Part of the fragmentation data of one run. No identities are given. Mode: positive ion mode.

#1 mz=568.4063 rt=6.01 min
Ion m/z: 87.049; 89.066; 93.076; 95.092; 99.051; 111.053; 121.111; 133.095; 135.127; 147.128; 161.141; 175.161; 177.125; 241.212; 259.224; 277.236; 279.253; 303.253; 321.264; 322.269; 323.281; 324.282
rel_int: 26; 59; 17; 23; 25; 19; 23; 80; 30; 23; 24; 19; 37; 18; 40; 47; 30; 29; 100; 26; 95; 24

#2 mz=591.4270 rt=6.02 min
Ion m/z: 89.065; 109.109; 111.052; 133.095; 135.125; 147.127; 152.131; 155.080; 159.127; 161.142; 177.125; 184.085; 213.164; 241.211; 259.224; 277.236; 279.251; 303.252; 321.265; 322.269; 323.281; 324.282
rel_int: 64; 15; 19; 100; 21; 19; 24; 18; 14; 22; 41; 17; 24; 15; 26; 37; 25; 18; 100; 26; 73; 21

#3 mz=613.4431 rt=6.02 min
Ion m/z: 87.050; 89.065; 99.049; 111.051; 119.093; 133.095; 135.126; 147.126; 149.143; 152.131; 161.141; 177.124; 259.222; 277.235; 279.252; 295.247; 303.254; 321.263; 322.266; 323.280; 324.283; 339.279
rel_int: 13; 60; 19; 18; 14; 100; 17; 14; 12; 17; 20; 46; 23; 29; 17; 17; 19; 83; 14; 59; 17; 15

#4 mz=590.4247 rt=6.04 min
Ion m/z: 81.075; 87.050; 89.065; 95.092; 99.050; 111.053; 119.095; 133.096; 147.127; 152.131; 155.082; 159.128; 160.130; 161.144; 177.125; 213.164; 259.225; 277.235; 279.252; 321.264; 322.266; 323.278
rel_int: 14; 26; 71; 21; 21; 20; 16; 95; 18; 21; 18; 14; 18; 25; 36; 14; 41; 36; 17; 100; 28; 51

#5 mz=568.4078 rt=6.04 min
Ion m/z: 87.050; 89.065; 95.093; 111.053; 119.094; 133.096; 135.126; 145.110; 147.128; 152.132; 155.080; 161.142; 173.145; 177.126; 241.213; 259.226; 277.236; 279.249; 303.256; 321.265; 322.269; 323.279
rel_int: 26; 47; 18; 15; 16; 85; 27; 15; 16; 27; 17; 29; 15; 38; 23; 39; 41; 18; 20; 100; 17; 41

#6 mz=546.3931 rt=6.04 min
Ion m/z: 89.066; 95.092; 107.092; 119.093; 121.109; 133.096; 135.125; 147.127; 152.131; 155.080; 159.128; 161.143; 175.162; 177.125; 231.227; 241.213; 259.225; 277.237; 303.254; 321.263; 322.267; 323.280
rel_int: 64; 19; 18; 25; 23; 73; 23; 24; 37; 24; 21; 26; 17; 36; 18; 26; 45; 42; 34; 100; 25; 28

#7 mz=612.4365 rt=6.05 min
Ion m/z: 89.065; 95.093; 111.052; 121.109; 133.095; 134.100; 135.128; 147.126; 152.131; 159.128; 161.141; 175.160; 177.125; 259.223; 277.236; 279.251; 295.246; 303.255; 321.266; 322.270; 323.280; 324.284
rel_int: 66; 14; 15; 18; 100; 14; 22; 17; 19; 16; 29; 16; 36; 32; 37; 21; 23; 22; 82; 27; 62; 14

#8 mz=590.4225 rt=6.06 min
Ion m/z: 87.051; 89.066; 105.077; 111.052; 133.096; 135.127; 145.112; 147.128; 149.142; 152.131; 155.081; 161.141; 173.145; 177.126; 241.212; 259.224; 277.235; 279.252; 303.256; 321.266; 322.270; 323.280
rel_int: 21; 65; 16; 22; 99; 28; 20; 20; 17; 25; 18; 17; 16; 36; 19; 57; 33; 17; 25; 100; 28; 23

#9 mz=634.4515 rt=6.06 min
Ion m/z: 87.049; 89.065; 99.050; 111.053; 133.096; 135.126; 145.113; 147.127; 152.131; 155.081; 161.143; 177.124; 241.213; 259.223; 277.236; 303.254; 321.264; 322.269; 323.279; 324.284; 339.277; 569.354
rel_int: 14; 68; 19; 17; 94; 13; 13; 16; 20; 16; 23; 40; 20; 18; 35; 14; 100; 25; 44; 14; 22; 14

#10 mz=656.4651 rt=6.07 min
Ion m/z: 87.050; 89.065; 109.108; 111.053; 133.096; 135.129; 137.068; 151.124; 155.081; 161.141; 177.125; 221.153; 239.165; 259.224; 277.236; 279.252; 295.247; 303.254; 321.265; 322.269; 323.281; 339.279
rel_int: 20; 84; 13; 13; 100; 13; 12; 14; 13; 15; 48; 12; 12; 27; 36; 17; 28; 13; 77; 18; 56; 28

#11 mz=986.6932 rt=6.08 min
Ion m/z: 87.050; 89.066; 131.080; 133.095; 155.083; 177.125; 221.153; 241.212; 259.226; 265.184; 277.237; 285.242; 287.167; 303.253; 304.256; 305.180; 321.265; 322.267; 323.279; 339.277; 933.638; 986.692
rel_int: 6; 21; 4; 37; 7; 24; 5; 5; 17; 4; 11; 4; 4; 29; 5; 5; 100; 21; 14; 18; 6; 22

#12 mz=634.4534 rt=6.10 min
Ion m/z: 89.066; 95.092; 99.050; 109.109; 111.052; 121.108; 133.095; 147.128; 152.131; 155.082; 161.138; 177.126; 199.144; 241.212; 259.227; 277.235; 280.259; 303.253; 321.265; 322.268; 323.278; 339.275
rel_int: 35; 13; 10; 13; 13; 14; 100; 11; 22; 13; 16; 34; 13; 15; 23; 27; 10; 30; 76; 15; 29; 15

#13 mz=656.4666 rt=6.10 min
Ion m/z: 89.066; 119.094; 121.110; 131.080; 133.095; 135.127; 152.129; 161.140; 177.125; 231.228; 241.212; 259.223; 277.236; 279.251; 295.247; 303.253; 321.266; 322.271; 323.280; 324.286; 339.280; 525.322
rel_int: 69; 13; 14; 14; 100; 15; 12; 21; 47; 12; 16; 29; 35; 21; 25; 17; 78; 15; 46; 16; 19; 12

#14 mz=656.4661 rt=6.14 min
Ion m/z: 87.050; 89.065; 99.050; 111.051; 121.110; 131.082; 133.095; 134.098; 155.081; 161.138; 177.125; 239.168; 241.213; 259.223; 277.236; 279.250; 321.265; 322.268; 323.280; 324.286; 339.278; 653.379
rel_int: 14; 77; 12; 10; 11; 10; 100; 11; 18; 19; 40; 10; 14; 19; 26; 12; 76; 15; 44; 10; 21; 12

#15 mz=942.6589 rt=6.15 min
Ion m/z: 86.102; 89.066; 120.089; 131.079; 133.095; 136.085; 155.083; 177.125; 199.148; 213.163; 221.152; 259.225; 277.236; 303.252; 305.273; 319.250; 321.265; 322.266; 323.279; 339.277; 340.283; 942.662
rel_int: 5; 28; 5; 6; 64; 6; 12; 26; 8; 5; 6; 11; 11; 20; 8; 6; 100; 20; 23; 41; 6; 13

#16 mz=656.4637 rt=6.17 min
Ion m/z: 87.050; 89.067; 99.052; 111.052; 121.108; 131.078; 133.095; 155.083; 161.141; 177.125; 213.166; 221.151; 259.224; 277.234; 303.250; 321.263; 322.270; 323.281; 339.276; 437.269; 481.296; 653.378
rel_int: 20; 86; 21; 19; 12; 14; 100; 22; 15; 28; 17; 14; 22; 19; 18; 71; 16; 20; 29; 14; 14; 18

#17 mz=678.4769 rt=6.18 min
Ion m/z: 87.048; 89.065; 111.049; 121.110; 133.095; 134.100; 137.069; 149.106; 155.084; 161.137; 177.126; 215.142; 241.213; 277.232; 303.253; 321.265; 322.271; 323.277; 324.282; 339.284; 351.183; 369.199
rel_int: 10; 49; 11; 14; 100; 10; 10; 10; 13; 12; 34; 10; 11; 19; 13; 56; 10; 19; 10; 12; 11; 17

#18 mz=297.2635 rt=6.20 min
Ion m/z: 79.059; 81.076; 91.061; 93.076; 95.092; 97.072; 97.108; 99.086; 105.077; 107.093; 109.109; 119.094; 121.109; 123.126; 131.094; 133.109; 135.127; 139.121; 147.128; 149.142; 163.124; 279.253
rel_int: 50; 68; 32; 66; 97; 43; 31; 21; 31; 46; 36; 26; 100; 23; 28; 18; 36; 37; 69; 21; 18; 24

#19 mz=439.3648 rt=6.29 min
Ion m/z: 81.076; 95.092; 107.093; 109.110; 123.126; 135.126; 137.143; 149.144; 161.120; 162.123; 173.146; 209.168; 279.252; 280.257; 299.281
rel_int: 6; 10; 2; 5; 3; 2; 7; 3; 100; 11; 4; 3; 10; 2; 2

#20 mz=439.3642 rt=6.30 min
Ion m/z: 67.059; 81.076; 95.093; 109.109; 121.111; 123.127; 135.128; 137.142; 149.144; 161.120; 162.123; 173.144; 279.253; 280.257; 437.225
rel_int: 2; 7; 10; 5; 2; 4; 3; 4; 4; 100; 12; 4; 8; 2; 3

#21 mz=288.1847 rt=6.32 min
Ion m/z: 167.084; 168.093; 180.095; 181.100; 182.110; 183.117; 184.119; 195.158; 197.121; 198.129; 288.184
rel_int: 5; 5; 39; 14; 18; 23; 6; 5; 13; 5; 100

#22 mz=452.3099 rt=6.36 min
Ion m/z: 83.091; 86.104; 95.093; 98.993; 104.114; 121.112; 124.026; 125.009; 155.024; 166.075; 181.040; 184.087; 185.095; 237.239; 240.119; 280.285; 311.282; 312.284
rel_int: 5; 10; 6; 6; 45; 3; 3; 26; 4; 5; 19; 60; 4; 5; 16; 24; 100; 20

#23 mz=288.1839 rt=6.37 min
Ion m/z: 106.073; 135.125; 167.089; 168.094; 180.094; 181.099; 182.110; 183.118; 196.133; 197.123; 198.129; 288.184
rel_int: 6; 3; 5; 3; 40; 5; 18; 20; 4; 7; 4; 100

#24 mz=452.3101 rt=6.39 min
Ion m/z: 81.075; 86.101; 104.114; 109.109; 121.110; 125.010; 135.126; 155.022; 173.033; 175.134; 181.040; 184.088; 216.080; 219.227; 237.239; 240.117; 280.283; 281.288; 311.281; 312.283; 313.287; 373.257
rel_int: 3; 4; 17; 2; 3; 7; 4; 3; 4; 3; 7; 17; 3; 3; 3; 4; 16; 3; 100; 24; 4; 2

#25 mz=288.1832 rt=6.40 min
Ion m/z: 167.082; 180.094; 181.102; 182.108; 183.117; 184.121; 197.122; 288.182
rel_int: 6; 39; 13; 18; 22; 4; 12; 100

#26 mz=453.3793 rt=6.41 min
Ion m/z: 81.077; 95.092; 109.109; 121.112; 123.125; 135.128; 137.141; 149.145; 173.145; 175.136; 176.140; 177.141; 184.088; 209.169; 279.253; 311.282
rel_int: 6; 10; 3; 2; 2; 2; 4; 4; 4; 100; 13; 2; 3; 3; 9; 11

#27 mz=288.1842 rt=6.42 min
Ion m/z: 131.093; 164.998; 167.087; 168.096; 180.094; 181.097; 182.110; 183.117; 184.123; 197.122; 198.127; 286.165; 288.184
rel_int: 4; 8; 6; 6; 41; 15; 27; 22; 4; 10; 4; 5; 100

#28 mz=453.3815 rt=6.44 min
Ion m/z: 67.060; 81.074; 93.077; 95.092; 109.108; 121.112; 123.124; 131.094; 135.125; 137.143; 147.128; 149.107; 149.143; 159.133; 160.111; 173.146; 175.137; 176.142; 195.153; 209.169; 279.252; 311.282
rel_int: 2; 4; 4; 10; 3; 2; 6; 3; 4; 5; 2; 3; 2; 2; 3; 4; 100; 11; 3; 3; 7; 6

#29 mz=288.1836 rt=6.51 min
Ion m/z: 106.070; 167.087; 180.094; 181.098; 182.110; 183.118; 197.124; 288.183
rel_int: 4; 4; 38; 12; 21; 30; 7; 100

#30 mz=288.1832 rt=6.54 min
Ion m/z: 167.088; 168.093; 180.095; 181.100; 182.110; 183.117; 197.123; 288.184
rel_int: 5; 3; 33; 7; 26; 21; 10; 100

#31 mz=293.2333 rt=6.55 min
Ion m/z: 79.061; 81.040; 81.076; 91.061; 93.077; 95.056; 95.091; 105.078; 107.059; 109.071; 109.110; 119.093; 121.075; 131.094; 133.112; 137.109; 151.124; 152.127; 165.142; 177.140; 277.238; 293.233
rel_int: 4; 5; 5; 4; 3; 18; 5; 5; 3; 3; 3; 3; 3; 2; 4; 3; 100; 8; 5; 3; 2; 11

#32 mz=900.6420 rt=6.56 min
Ion m/z: 87.051; 89.066; 129.112; 131.081; 133.096; 155.082; 175.109; 177.126; 221.156; 239.169; 245.246; 263.258; 283.196; 305.272; 307.286; 308.290; 321.270; 323.281; 327.229; 371.255; 375.229; 419.260
rel_int: 9; 48; 9; 13; 100; 9; 8; 49; 14; 9; 9; 10; 11; 22; 78; 17; 11; 11; 9; 10; 11; 8

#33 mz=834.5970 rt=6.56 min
Ion m/z: 87.050; 89.066; 131.081; 133.096; 155.083; 177.125; 221.154; 239.169; 245.248; 263.258; 283.197; 287.173; 305.270; 307.287; 308.291; 321.268; 323.281; 325.298; 327.227; 331.200; 371.253; 419.260
rel_int: 12; 45; 10; 100; 10; 45; 8; 7; 7; 10; 12; 10; 14; 81; 17; 10; 13; 12; 9; 10; 10; 7

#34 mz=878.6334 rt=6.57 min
Ion m/z: 87.051; 89.066; 111.053; 129.113; 131.080; 133.096; 155.082; 175.111; 177.126; 221.155; 245.246; 263.260; 283.199; 287.171; 305.270; 307.286; 308.289; 321.266; 327.225; 331.200; 375.231; 419.259
rel_int: 10; 46; 8; 9; 10; 100; 8; 11; 43; 11; 11; 10; 12; 10; 20; 89; 21; 11; 11; 8; 8; 9

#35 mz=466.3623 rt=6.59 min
Ion m/z: 86.102; 98.992; 104.114; 105.116; 125.009; 151.029; 166.077; 181.040; 182.045; 184.087; 185.091; 240.118; 241.125; 466.362
rel_int: 23; 2; 61; 3; 43; 2; 7; 30; 4; 100; 4; 38; 3; 91

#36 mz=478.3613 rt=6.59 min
Ion m/z: 86.103; 87.107; 95.094; 98.991; 104.114; 105.116; 125.009; 133.096; 151.027; 166.076; 181.039; 182.041; 184.088; 185.092; 240.118; 241.124; 306.302; 337.299; 338.302; 478.364
rel_int: 21; 2; 3; 2; 70; 4; 51; 3; 2; 6; 31; 4; 100; 7; 29; 2; 3; 16; 5; 99

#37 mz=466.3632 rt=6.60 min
Ion m/z: 71.078; 86.103; 89.067; 104.115; 105.118; 125.009; 126.014; 133.094; 166.075; 181.039; 182.041; 184.088; 185.092; 240.118; 241.118; 466.364
rel_int: 3; 25; 2; 64; 6; 43; 3; 3; 9; 41; 3; 100; 11; 36; 2; 93

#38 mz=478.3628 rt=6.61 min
Ion m/z: 83.092; 86.103; 89.066; 104.115; 105.118; 125.010; 181.039; 184.087; 185.090; 240.119; 306.300; 337.298; 478.363
rel_int: 6; 29; 6; 63; 7; 54; 37; 100; 9; 45; 6; 12; 89

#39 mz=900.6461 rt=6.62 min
Ion m/z: 87.050; 89.066; 111.052; 131.080; 133.096; 155.084; 175.110; 177.125; 221.155; 239.168; 245.247; 283.196; 287.171; 305.273; 307.286; 308.289; 321.268; 323.283; 327.225; 331.200; 375.228; 463.287
rel_int: 14; 58; 7; 11; 100; 8; 8; 47; 11; 9; 8; 9; 9; 8; 99; 19; 8; 16; 9; 9; 8; 8

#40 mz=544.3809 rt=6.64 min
Ion m/z: 86.102; 89.066; 104.114; 123.124; 125.010; 131.096; 133.093; 139.124; 141.102; 155.116; 177.128; 184.089; 185.090; 219.227; 237.241; 255.250; 258.131; 307.290; 321.265; 337.263; 526.363; 544.382
rel_int: 7; 3; 26; 3; 7; 3; 4; 3; 3; 3; 3; 100; 5; 4; 3; 4; 4; 2; 3; 3; 4; 21

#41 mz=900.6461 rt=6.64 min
Ion m/z: 87.051; 89.066; 111.051; 131.081; 133.096; 155.082; 175.109; 177.126; 221.155; 245.245; 283.197; 305.270; 307.287; 308.290; 321.265; 323.284; 327.226; 331.200; 375.230; 415.284; 419.255; 463.288
rel_int: 16; 45; 8; 7; 100; 8; 10; 52; 12; 10; 11; 8; 94; 18; 8; 13; 11; 8; 9; 7; 8; 7

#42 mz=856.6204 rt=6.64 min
Ion m/z: 87.050; 89.066; 131.081; 133.096; 134.100; 155.083; 175.110; 177.125; 221.155; 239.168; 243.141; 245.246; 283.197; 287.171; 305.274; 307.287; 308.290; 321.268; 323.283; 325.296; 327.229; 375.229
rel_int: 13; 53; 11; 100; 8; 11; 13; 48; 12; 9; 8; 9; 9; 11; 9; 98; 20; 8; 17; 8; 9; 8

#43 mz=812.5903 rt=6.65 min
Ion m/z: 86.103; 87.051; 89.067; 129.112; 131.082; 133.096; 137.072; 155.083; 175.109; 177.126; 239.168; 243.142; 263.257; 287.171; 307.287; 308.291; 323.283; 327.226; 331.200; 375.232; 419.258; 525.328
rel_int: 7; 12; 39; 7; 8; 100; 6; 8; 8; 45; 8; 8; 9; 7; 71; 22; 11; 7; 9; 7; 7; 6

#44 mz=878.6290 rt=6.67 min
Ion m/z: 87.051; 89.067; 113.068; 133.096; 134.100; 137.070; 155.083; 175.111; 177.127; 221.156; 239.170; 243.142; 263.256; 283.199; 287.171; 307.286; 308.289; 321.268; 323.283; 331.202; 375.229; 459.315
rel_int: 10; 54; 7; 100; 8; 7; 9; 9; 45; 9; 10; 7; 7; 11; 11; 84; 19; 10; 14; 7; 12; 8

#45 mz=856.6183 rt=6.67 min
Ion m/z: 87.051; 89.066; 133.096; 134.101; 155.083; 177.126; 195.143; 221.156; 243.143; 245.247; 283.199; 287.172; 307.286; 308.291; 309.303; 321.268; 323.283; 327.229; 331.199; 337.264; 375.229; 481.297
rel_int: 16; 45; 100; 7; 7; 44; 7; 11; 10; 8; 8; 10; 95; 19; 7; 10; 17; 8; 8; 7; 10; 7

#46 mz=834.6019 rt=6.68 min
Ion m/z: 87.051; 89.066; 131.080; 133.096; 155.082; 175.110; 177.127; 221.156; 239.166; 263.256; 283.194; 287.170; 305.268; 307.288; 308.292; 321.268; 323.283; 327.226; 331.199; 349.210; 481.295; 525.329
rel_int: 13; 44; 9; 100; 12; 10; 42; 7; 10; 10; 9; 9; 7; 76; 20; 8; 20; 9; 11; 7; 8; 9

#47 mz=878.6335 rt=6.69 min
Ion m/z: 87.052; 89.066; 131.080; 133.096; 155.083; 177.127; 221.155; 245.246; 263.257; 283.196; 287.171; 305.271; 307.286; 308.291; 321.267; 323.281; 331.200; 375.231; 419.259; 437.270; 481.296; 525.330
rel_int: 12; 52; 9; 95; 8; 43; 12; 10; 8; 12; 14; 9; 100; 22; 9; 12; 9; 8; 9; 8; 8; 8

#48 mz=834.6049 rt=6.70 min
Ion m/z: 87.051; 89.067; 111.052; 133.096; 137.068; 177.126; 195.137; 221.156; 239.171; 245.246; 263.256; 287.172; 305.271; 307.287; 308.290; 321.268; 323.285; 331.199; 375.231; 393.243; 419.265; 525.331
rel_int: 22; 51; 12; 100; 9; 50; 8; 18; 7; 10; 8; 8; 12; 94; 35; 8; 17; 10; 9; 7; 9; 8

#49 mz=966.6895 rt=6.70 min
Ion m/z: 87.051; 89.067; 131.080; 133.096; 155.083; 175.110; 177.126; 221.154; 243.141; 283.198; 287.170; 305.274; 307.286; 308.291; 309.301; 321.266; 323.283; 327.226; 331.200; 371.258; 415.285; 507.315
rel_int: 15; 48; 9; 100; 9; 11; 45; 12; 8; 9; 8; 14; 71; 18; 10; 11; 14; 9; 9; 8; 8; 8

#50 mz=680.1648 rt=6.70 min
Ion m/z: 81.075; 87.051; 89.065; 95.093; 109.110; 131.081; 133.097; 137.071; 155.082; 177.127; 184.089; 221.158; 245.244; 283.193; 307.287; 308.289; 323.287; 325.300; 337.264; 437.272; 481.297; 525.329
rel_int: 9; 10; 47; 16; 10; 9; 100; 8; 8; 41; 13; 12; 10; 11; 65; 17; 15; 12; 10; 8; 10; 9

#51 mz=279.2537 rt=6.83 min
Ion m/z: 67.059; 79.060; 81.076; 82.079; 91.060; 93.077; 95.092; 96.098; 105.076; 107.094; 109.109; 115.973; 117.080; 121.110; 123.125; 131.096; 135.128; 137.144; 145.112; 149.146; 173.146; 279.252
rel_int: 40; 20; 100; 9; 8; 19; 90; 6; 7; 12; 36; 7; 6; 12; 10; 13; 7; 8; 10; 10; 11; 8

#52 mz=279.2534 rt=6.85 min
Ion m/z: 67.059; 79.060; 81.076; 82.080; 91.061; 93.077; 95.093; 96.096; 105.078; 107.093; 109.110; 117.078; 119.094; 121.110; 131.095; 135.127; 137.144; 145.113; 149.145; 163.125; 173.146; 209.170
rel_int: 34; 20; 72; 5; 9; 17; 100; 8; 5; 19; 28; 5; 7; 8; 15; 13; 9; 6; 10; 6; 9; 5

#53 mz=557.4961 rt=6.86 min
Ion m/z: 95.093; 109.109; 119.095; 123.126; 133.112; 145.111; 147.129; 161.145; 175.162; 187.161; 279.252; 289.237; 303.256; 305.271; 307.290; 317.271; 415.389; 521.475; 522.479; 539.483; 540.493; 557.497
rel_int: 6; 5; 9; 5; 6; 5; 6; 8; 8; 5; 8; 5; 7; 5; 5; 7; 5; 15; 6; 14; 5; 100

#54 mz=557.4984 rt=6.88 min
Ion m/z: 89.067; 95.094; 105.078; 109.109; 119.095; 133.097; 137.144; 161.145; 175.162; 187.164; 189.180; 201.181; 213.181; 231.229; 305.271; 307.284; 317.273; 415.386; 521.478; 539.485; 540.487; 557.498
rel_int: 8; 6; 7; 6; 7; 10; 5; 11; 13; 13; 9; 9; 5; 6; 5; 14; 6; 5; 11; 14; 6; 100

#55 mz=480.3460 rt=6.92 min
Ion m/z: 95.094; 98.991; 104.115; 109.111; 121.111; 125.009; 155.023; 184.088; 216.081; 240.121; 265.276; 308.319; 309.320; 339.318; 340.321; 341.324
rel_int: 3; 3; 3; 2; 2; 3; 4; 7; 3; 2; 5; 17; 3; 100; 24; 3

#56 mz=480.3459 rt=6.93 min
Ion m/z: 83.093; 95.093; 97.109; 98.992; 121.111; 135.128; 155.023; 173.035; 184.089; 216.081; 265.273; 308.320; 309.324; 339.317; 340.321; 341.321
rel_int: 2; 2; 2; 2; 3; 3; 4; 3; 2; 3; 3; 18; 5; 100; 27; 3

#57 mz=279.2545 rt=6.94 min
Ion m/z: 67.060; 79.060; 81.076; 91.062; 93.077; 95.092; 97.075; 97.108; 107.093; 109.074; 109.109; 119.096; 121.110; 123.126; 131.096; 133.112; 135.127; 136.941; 147.130; 149.145; 172.965; 173.146
rel_int: 33; 21; 79; 10; 23; 100; 10; 12; 21; 9; 46; 10; 20; 11; 18; 25; 25; 11; 14; 13; 10; 11

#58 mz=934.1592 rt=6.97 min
Ion m/z: 87.051; 89.066; 131.081; 133.096; 136.086; 155.082; 161.145; 177.127; 221.154; 283.198; 287.171; 303.256; 304.259; 305.270; 307.288; 308.291; 309.301; 323.283; 327.227; 331.199; 371.256; 419.261
rel_int: 8; 43; 10; 95; 8; 8; 9; 45; 11; 8; 8; 100; 18; 9; 47; 11; 12; 12; 8; 8; 8; 8

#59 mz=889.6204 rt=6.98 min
Ion m/z: 87.051; 89.067; 131.081; 133.097; 155.083; 161.144; 175.109; 177.127; 221.157; 239.169; 283.194; 303.255; 304.260; 305.270; 307.287; 308.290; 309.302; 323.282; 327.228; 481.301; 569.358; 889.616
rel_int: 13; 43; 10; 95; 8; 9; 8; 44; 10; 8; 9; 100; 24; 10; 42; 10; 13; 13; 8; 9; 8; 24

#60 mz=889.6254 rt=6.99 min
Ion m/z: 87.051; 89.067; 133.096; 155.084; 161.145; 175.110; 177.127; 221.157; 239.169; 283.199; 287.174; 303.256; 304.260; 305.269; 307.288; 309.304; 323.286; 331.200; 375.228; 525.328; 569.356; 889.616
rel_int: 11; 33; 87; 7; 6; 6; 40; 7; 7; 6; 6; 100; 21; 7; 22; 10; 11; 7; 8; 6; 7; 16

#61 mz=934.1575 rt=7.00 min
Ion m/z: 87.051; 89.066; 131.081; 133.096; 161.145; 175.111; 177.126; 221.157; 239.167; 287.171; 303.255; 304.260; 305.267; 307.289; 309.302; 323.282; 327.227; 371.255; 375.230; 419.257; 463.291; 481.296
rel_int: 10; 38; 9; 84; 6; 8; 39; 12; 6; 7; 100; 20; 7; 21; 13; 9; 9; 6; 8; 7; 6; 7

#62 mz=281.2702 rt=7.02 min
Ion m/z: 67.062; 79.061; 81.077; 83.092; 91.061; 93.078; 95.094; 97.108; 105.078; 107.094; 109.110; 119.095; 121.111; 123.128; 133.111; 135.128; 137.108; 147.130; 149.144; 161.146; 165.140; 245.245
rel_int: 14; 24; 57; 20; 14; 27; 100; 13; 19; 24; 40; 31; 44; 26; 22; 30; 14; 25; 15; 24; 15; 13

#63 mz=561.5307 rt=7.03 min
Ion m/z: 81.077; 95.093; 109.110; 123.126; 133.097; 135.128; 151.160; 195.155; 279.255; 293.271; 307.288; 308.291; 321.305; 405.406; 417.405; 419.423; 449.401; 463.411; 543.519; 544.522; 559.518; 561.532
rel_int: 7; 12; 9; 6; 6; 6; 10; 6; 5; 7; 24; 6; 12; 13; 5; 10; 7; 10; 11; 7; 18; 100

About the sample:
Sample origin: Leptospira
MS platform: maXis
Sample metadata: medium: EMJH; method: C18 RP-UHPLC, maXis Impact, positive mode; extract: 10 mL culture volume extracted
